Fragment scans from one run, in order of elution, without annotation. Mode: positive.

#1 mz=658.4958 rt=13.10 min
strong (>30%): 225.0759 489.3179 601.4431 658.5013
medium (5-30%): 161.0589 179.0700 189.0550 197.0807 207.0655 226.0776 377.1935 434.2477 437.2133 490.3219 546.3760 547.3783 549.3384 602.4459
weak (<5%): 133.0646 151.0759 208.0678 243.0860 355.2095 378.1955 416.2375 467.3381 550.3411 656.4921

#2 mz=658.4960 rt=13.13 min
strong (>30%): 225.0765 546.3770 549.3413 658.5029
medium (5-30%): 161.0591 179.0694 197.0793 207.0654 226.0799 377.1945 434.2542 437.2138 489.3188 490.3217 547.3809 601.4447 656.4795
weak (<5%): 133.0650 151.0740 208.0675 355.2090 378.1954 416.2424 435.2572 467.3384 468.3436 550.3429 602.4507

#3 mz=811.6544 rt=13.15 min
strong (>30%): 811.6642
medium (5-30%): 262.0702 279.0901 307.0962 381.1602 534.2645 535.2796 536.2736 537.2645 543.2129 551.2685 552.2610 641.3371 661.4708 807.5139 808.5335 809.5321
weak (<5%): 461.2424 623.4141 712.3621

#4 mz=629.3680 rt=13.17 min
strong (>30%): 629.3719
medium (5-30%): 149.0966 181.0796 189.0563 201.1446 283.2616 350.2646 359.2523 441.2265 463.2877 493.2783 596.1450 627.2511 627.4776

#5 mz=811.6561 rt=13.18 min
strong (>30%): 811.6672
medium (5-30%): 233.0834 307.0842 381.1494 535.2703 536.2724 543.5179 551.2637 785.8365 807.5203 808.7013 809.5231 809.5841 809.7182
weak (<5%): 534.2681 661.4637 703.4745 729.4568 740.4789 808.6517

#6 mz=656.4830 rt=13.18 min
strong (>30%): 544.3605 656.4867
medium (5-30%): 161.0654 179.0675 207.0653 225.0754 226.0832 243.0859 377.2080 388.2884 389.2512 432.2323 437.2140 467.3340 468.3416 489.3152 545.3586 546.3788 547.3765 549.3411 588.5416 601.4527 653.4603 653.5505 654.5153

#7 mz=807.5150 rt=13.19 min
strong (>30%): 146.1151 381.1564 534.2512 535.2656 536.2749 804.6031 805.6193 805.6717
medium (5-30%): 290.0786 292.1578 307.0793 320.1475 344.1107 435.5359 437.2125 461.2222 517.8175 551.2629 601.4644 641.3280 723.4674 757.6354 804.6987 805.4772 805.5493

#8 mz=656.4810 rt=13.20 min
strong (>30%): 225.0764 489.3189 544.3585 549.3391 656.4827
medium (5-30%): 243.0909 337.1992 377.1906 432.2411 435.2525 437.2084 467.3344 468.3475 545.3607 546.3788 547.3801 588.5317 601.4422 653.5837 654.5448 654.6628

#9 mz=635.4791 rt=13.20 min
strong (>30%): 635.4878
medium (5-30%): 280.1207 311.1789 333.2298 353.2276 354.2238 593.4339 616.5993 632.4279 633.4317 633.5381

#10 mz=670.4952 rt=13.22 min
strong (>30%): 558.3777 670.5024
medium (5-30%): 193.1153 334.1259 446.2528 447.2541 559.3806 560.3784
weak (<5%): 53.0034 134.0954 177.0894 177.1269 265.1752 282.2797 316.1144 337.2289 337.2591 384.3837 428.2437 446.3193 558.2196 559.4619 602.9437 668.6544

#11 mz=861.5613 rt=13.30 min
strong (>30%): 861.5709
medium (5-30%): 227.1522 231.1110 247.0945 249.0694 265.1119 291.0848 293.1043 302.1891 311.1159 348.1352 351.1089 391.2155 408.1904 425.1748 466.2342 533.2538 592.2645 593.2811 691.4398 749.4408 750.4742 801.5455 802.5492 803.5828 804.5666 858.6023 859.6248

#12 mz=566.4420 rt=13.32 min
strong (>30%): 474.3864 566.4452
medium (5-30%): 105.0704 109.1019 119.0861 121.0996 123.1160 133.0999 135.1168 143.0852 145.1006 147.1153 155.0841 157.1001 159.1179 167.0889 171.1166 181.0498 185.1325 199.0630 211.1459 239.1834 282.2773 310.3144 311.1882 311.3217 333.2546 475.3892

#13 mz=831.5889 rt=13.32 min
strong (>30%): 831.5970
medium (5-30%): 149.0454 221.0893 225.0371 267.0865 283.2645 285.0936 355.0683 397.2151 549.3431 551.2656 719.4553 720.4767 721.4922 828.5388 829.5775
weak (<5%): 222.0858 227.0480 265.0760 266.9948 359.0285 463.2930 535.2746 774.6565 788.5629 813.4975 815.5151 829.0749

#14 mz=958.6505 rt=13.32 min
strong (>30%): 349.1297 956.6376 958.6595
medium (5-30%): 218.0923 248.1199 249.1203 303.1238 321.1365 322.1403 331.1103 350.1344 367.1434 377.1913 386.1499 406.1847 407.1849 423.1996 525.3521 537.4555 672.3526 784.4831 786.5031 788.4747 844.5092 898.6309 901.6005 954.7079 955.6456

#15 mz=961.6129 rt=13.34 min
strong (>30%): 349.1282 958.6516 959.6606 961.6204
medium (5-30%): 122.0946 219.1189 285.1136 286.1049 287.1299 304.1302 321.1363 331.1150 342.1711 350.1380 367.1394 377.2023 388.1730 406.1958 407.1924 423.2119 532.2984 789.5139 898.6304 899.6437 901.6049 902.6068 957.6448 959.5593

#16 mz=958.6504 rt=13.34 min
strong (>30%): 956.6421 958.6563
medium (5-30%): 146.1175 239.1084 259.1340 285.1153 303.1208 313.1114 322.1350 331.1216 340.1570 342.1607 349.1277 350.1303 360.1853 364.1760 367.1372 388.1721 405.1774 406.1848 423.1991 786.5112 789.4737 841.5618 898.6396 899.6448 901.5920 902.5959

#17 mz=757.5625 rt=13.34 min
strong (>30%): 757.5692
medium (5-30%): 175.1216 225.0427 515.3799 516.3776 645.4387 649.3909 755.6063
weak (<5%): 169.0921 256.1377 274.1392 285.0057 299.0624 319.1273 320.1495 355.0611 356.0776 404.2448 417.2968 431.2517 432.2401 517.2729 533.3292 572.5062 584.3897 646.4532 713.3720 754.5917

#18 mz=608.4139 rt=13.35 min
strong (>30%): 608.4197
medium (5-30%): 105.0665 605.4304 606.4339
weak (<5%): 605.5728

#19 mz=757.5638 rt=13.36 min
strong (>30%): 757.5687
medium (5-30%): 355.0696 403.2655 431.2536 432.2350 515.3787 516.3770 543.3754 544.3607 645.4432
weak (<5%): 219.0964 227.1392 281.0458 299.0670 306.2064 371.1013 372.0972 404.2599 495.2112 515.3267 515.4522 517.3156 533.3286 545.3743 561.3748 702.5321 755.4264 755.6104

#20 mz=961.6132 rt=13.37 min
strong (>30%): 349.1266 958.6548 959.6614 961.6190
medium (5-30%): 262.1018 285.1138 303.1248 304.1188 321.1278 331.1170 342.1711 350.1334 351.1367 367.1343 368.1461 406.1828 407.1847 410.1613 423.2011 729.4422 787.5325 841.5417 846.5295 898.6238 899.6357 901.6039 902.6013 957.6437

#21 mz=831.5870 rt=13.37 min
strong (>30%): 831.5950
medium (5-30%): 221.0815 223.1019 267.0830 281.0528 341.2199 355.0641 356.0735 607.3304 719.4653 829.5791
weak (<5%): 147.0594 152.1547 225.0389 249.0770 268.0867 300.0612 342.0273 359.0269 551.2592 589.3193 659.4432 720.4640 721.4730 814.6436 827.5360 828.6437

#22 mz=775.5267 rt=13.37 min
strong (>30%): 775.5329
medium (5-30%): 663.4059 719.4764 773.5626
weak (<5%): 109.0981 249.1445 265.0731 267.0832 389.2758 391.2605 439.1076 533.2507 551.2792 607.3598 608.3483 663.4929 664.4073 665.4078 666.4341 714.5477 716.5088 735.5980 773.0567 773.6275

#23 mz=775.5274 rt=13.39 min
strong (>30%): 775.5362
medium (5-30%): 663.4117 664.4100 665.4197
weak (<5%): 137.0631 246.7315 265.0678 265.1429 267.0866 285.0941 365.1992 391.2830 409.2858 477.2070 533.2552 535.2731 551.2753 552.2759 607.3372 607.3704 666.4366 715.5066 717.5227 719.4703 731.4956 773.4047 773.6149 774.0265

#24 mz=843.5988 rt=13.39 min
strong (>30%): 843.6097
medium (5-30%): 279.0845 291.1894 297.0976 305.1545 351.2160 503.2427 504.2495 520.3132 533.2663 549.2559 565.2368 566.2474 621.3575 632.4711 633.4442 650.4901 671.4578 728.5214 733.4895 734.4981 775.5472 783.5837 784.6045 789.7169 840.6306 841.6036 841.6642

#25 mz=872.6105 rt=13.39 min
strong (>30%): 591.2585 869.5575 870.5668 870.6120 872.6220
medium (5-30%): 277.1443 287.0930 305.1043 323.1181 324.1123 325.1257 362.1612 420.1959 531.2354 532.3355 535.2360 592.2708 593.2751 594.2424 595.2546 596.2640 599.3022 648.3854 700.4694 758.4794 812.6024 813.6166 869.6179

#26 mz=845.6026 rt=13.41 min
strong (>30%): 843.6066 845.6151
medium (5-30%): 305.1505 323.1603 565.2499 733.4852 761.6048 783.5828 784.5948 785.5947 786.5834 842.6614 843.6962
weak (<5%): 277.1612 279.0854 291.2000 310.2424 476.2896 518.8737 519.2271 562.3531 601.4205 605.4656 649.4773 671.4734 734.5004 775.5391 832.0827

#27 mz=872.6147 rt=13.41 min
strong (>30%): 323.1128 592.2660 595.2551 869.5563 870.5979 872.6258
medium (5-30%): 277.1003 305.1044 316.1547 324.1158 360.1460 361.1506 399.2605 516.2404 535.2265 591.2637 593.2794 594.2374 596.2672 597.2717 637.3056 703.4380 760.4981 763.4659 812.6013 815.5680 816.5744 869.6899

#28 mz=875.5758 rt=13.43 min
strong (>30%): 305.1023 323.1136 595.2576 815.5593 872.6229 873.6301
medium (5-30%): 259.0956 272.1649 277.1070 287.0899 325.1231 397.1880 420.2059 534.2563 535.2406 536.2362 594.2565 596.2578 700.4830 703.4355 760.4926 812.5970 814.6062 816.5675 817.5750 818.5803 871.5923 873.5579

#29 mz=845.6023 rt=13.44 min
strong (>30%): 843.6098 845.6103
medium (5-30%): 106.0763 279.0938 407.3678 491.2752 491.3414 561.3339 565.2501 578.7586 604.4504 622.3737 731.4849 733.4839 734.4977 761.6006 783.5922 807.9945 828.5716 841.5482 842.5714 842.6583
weak (<5%): 235.0939 735.4761 784.5991 841.6300 842.8416 843.1952

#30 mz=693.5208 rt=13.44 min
strong (>30%): 693.5245
medium (5-30%): 411.2702 413.2778 651.4818 689.6024 690.3746 690.5160 690.5956 690.6578 691.4540 691.5417 691.6085
weak (<5%): 664.4686

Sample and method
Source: Cyanobacteria
Instrument: maXis
Preparation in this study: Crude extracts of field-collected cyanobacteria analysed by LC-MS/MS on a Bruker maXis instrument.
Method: maXis LC-MS/MS
Material: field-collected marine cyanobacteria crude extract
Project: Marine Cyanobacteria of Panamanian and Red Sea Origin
